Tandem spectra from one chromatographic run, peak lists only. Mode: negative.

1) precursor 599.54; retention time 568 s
m_z = [126.91, 269.25, 270.25, 534.35]
y = [184, 1000, 181, 50]

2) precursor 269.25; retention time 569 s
m_z = [110.10, 269.25]
y = [13, 1000]

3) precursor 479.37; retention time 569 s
m_z = [126.90]
y = [1000]

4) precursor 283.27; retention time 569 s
m_z = [221.07, 283.26]
y = [140, 1000]

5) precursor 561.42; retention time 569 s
m_z = [126.91, 227.20, 255.23, 319.20, 320.20, 333.21, 501.41, 561.42]
y = [1000, 525, 133, 494, 241, 629, 123, 876]

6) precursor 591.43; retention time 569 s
m_z = [126.90, 161.10, 185.80, 241.22, 243.20, 257.21, 258.22, 283.27, 311.29, 333.21, 349.21, 502.33, 591.42]
y = [131, 90, 80, 198, 132, 1000, 95, 69, 82, 177, 203, 71, 593]

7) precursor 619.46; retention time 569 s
m_z = [126.90, 255.23, 364.19, 531.37, 532.37, 533.37, 602.45, 619.46]
y = [260, 292, 242, 237, 256, 210, 251, 1000]

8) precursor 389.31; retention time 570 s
m_z = [126.91, 329.29]
y = [894, 1000]

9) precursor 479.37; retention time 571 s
m_z = [435.30, 479.36]
y = [826, 1000]

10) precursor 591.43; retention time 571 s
m_z = [118.92, 126.91, 161.10, 241.22, 257.21, 349.21, 350.21, 533.35, 591.43]
y = [54, 212, 50, 175, 353, 354, 103, 85, 1000]

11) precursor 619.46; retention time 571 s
m_z = [126.90, 362.20, 363.17, 363.19, 364.19, 531.37, 531.38, 532.38, 601.45, 602.45, 619.46]
y = [674, 387, 227, 343, 204, 343, 232, 337, 492, 332, 1000]

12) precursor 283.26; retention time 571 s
m_z = [278.12, 283.26]
y = [96, 1000]

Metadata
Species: Asparagopsis taxiformis
Instrument: Bruker timsTOF
Sampling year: 2022
Time: Summer
Material: gametophyte thalli
Sample: site: Bat galim; temp: 30
Data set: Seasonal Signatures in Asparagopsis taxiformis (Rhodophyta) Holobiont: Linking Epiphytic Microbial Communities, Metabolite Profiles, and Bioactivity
